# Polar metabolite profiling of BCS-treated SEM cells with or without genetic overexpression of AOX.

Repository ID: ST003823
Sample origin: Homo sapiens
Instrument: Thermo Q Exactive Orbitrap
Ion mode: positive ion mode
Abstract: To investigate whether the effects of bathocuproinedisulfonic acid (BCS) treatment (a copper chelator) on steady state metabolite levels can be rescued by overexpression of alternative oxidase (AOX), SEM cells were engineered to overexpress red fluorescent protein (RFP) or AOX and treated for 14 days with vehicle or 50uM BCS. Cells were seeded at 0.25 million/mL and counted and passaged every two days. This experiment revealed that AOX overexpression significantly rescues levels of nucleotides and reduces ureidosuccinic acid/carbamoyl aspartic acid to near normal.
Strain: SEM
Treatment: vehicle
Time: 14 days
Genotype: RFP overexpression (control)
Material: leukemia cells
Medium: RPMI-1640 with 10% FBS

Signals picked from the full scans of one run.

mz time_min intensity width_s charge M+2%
577.515 1.71 1.1e6 7 1 -
385.271 1.71 8.1e5 8 1 -
790.551 1.74 6.4e6 7 1 28
904.583 1.74 5.4e6 7 1 23
627.528 1.74 4.1e6 7 1 -
887.555 1.74 1.7e6 9 1 28
838.547 1.74 1.5e6 7 1 -
836.532 1.74 1.3e6 7 1 -
812.537 1.74 1.1e6 9 1 -
840.563 1.74 1.1e6 7 1 23
788.535 1.74 1.1e6 7 1 -
902.567 1.74 9.8e5 7 1 -
605.548 1.74 9.4e5 9 1 14
625.513 1.74 8.0e5 6 1 -
814.552 1.74 7.8e5 9 1 -
629.543 1.74 7.1e5 7 1 -
750.531 1.76 2.3e6 10 1 -
902.386 1.76 2.1e6 6 1 -
674.278 1.76 1.6e6 7 1 -
538.518 1.76 1.5e6 7 1 -
885.358 1.76 1.4e6 7 1 20
663.449 1.76 1.2e6 7 1 -
762.519 1.76 8.8e5 9 1 59
776.547 1.76 8.3e5 7 1 -
680.471 1.76 7.2e5 7 1 -
768.543 1.79 8.8e6 12 1 20
752.548 1.79 5.3e6 12 1 16
766.527 1.79 3.5e6 10 1 -
724.521 1.79 2.9e6 10 1 18
796.575 1.79 1.7e6 12 1 -
778.564 1.79 1.1e6 12 1 -
654.327 1.79 9.1e5 7 1 -
740.516 1.79 9.0e5 12 1 -
834.594 1.81 7.9e6 10 1 -
744.548 1.81 3.6e6 13 1 -
87.399 1.81 2.8e6 6 - -
794.559 1.81 1.6e6 10 1 -
856.573 1.81 1.6e6 10 1 -
858.589 1.81 1.6e6 10 1 -
820.614 1.81 1.1e6 10 1 -
860.604 1.81 9.8e5 10 1 -
854.558 1.81 9.6e5 10 1 -
822.595 1.81 8.3e5 7 1 -
804.545 1.81 7.9e5 10 - -
780.580 1.81 7.6e5 21 1 -
466.173 1.81 7.1e5 7 - -
760.574 1.84 8.3e7 13 1 14
786.591 1.84 5.6e7 12 1 -
788.606 1.84 3.6e7 16 1 15
732.547 1.84 3.2e7 12 1 27
810.592 1.84 3.0e7 12 1 -
808.577 1.84 2.4e7 10 1 -
758.559 1.84 2.2e7 12 1 -
782.560 1.84 1.9e7 10 1 -
784.575 1.84 1.3e7 10 1 -
442.035 1.84 1.3e7 7 1 9
746.563 1.84 8.5e6 13 1 15
836.603 1.84 7.5e6 10 1 -
832.578 1.84 6.7e6 10 1 -
806.561 1.84 6.6e6 9 1 -
796.612 1.84 5.5e6 12 1 16
794.596 1.84 4.8e6 13 1 -
768.579 1.84 4.5e6 12 1 30
718.567 1.84 4.3e6 10 1 -
774.590 1.84 4.1e6 13 1 10
84.508 1.84 4.1e6 12 - -
338.340 1.84 4.1e6 9 1 -
772.574 1.84 3.9e6 13 1 -
474.007 1.84 3.8e6 10 1 15
814.624 1.84 3.7e6 15 1 21
184.073 1.84 3.3e6 16 1 -
838.618 1.84 3.1e6 13 1 24
399.248 1.84 3.0e6 9 1 -
780.544 1.84 2.3e6 10 1 -
744.584 1.84 2.2e6 13 1 -
766.564 1.84 2.1e6 10 1 -
84.620 1.84 1.9e6 13 - -
704.516 1.84 1.7e6 12 1 -
718.531 1.84 1.7e6 15 1 -
792.581 1.84 1.6e6 10 1 -
81.393 1.84 1.5e6 12 - -
87.623 1.84 1.5e6 9 - -
800.607 1.84 1.4e6 10 1 27
720.581 1.84 1.4e6 12 1 -
774.627 1.84 1.4e6 18 1 -
90.065 1.84 1.3e6 10 - -
87.510 1.84 1.3e6 10 - -
336.324 1.84 1.2e6 10 - -
446.990 1.84 1.2e6 7 - -
675.667 1.84 1.2e6 7 1 -
89.841 1.84 1.1e6 9 - -
84.284 1.84 1.1e6 9 - -
830.562 1.84 1.0e6 10 1 -
86.951 1.84 9.0e5 10 - -
700.563 1.84 7.5e5 10 - -
87.734 1.84 6.9e5 10 - -
81.505 1.84 6.8e5 6 - -
163.075 1.86 5.4e7 10 1 -
393.284 1.86 5.0e7 9 1 3
376.257 1.86 2.2e7 9 1 3
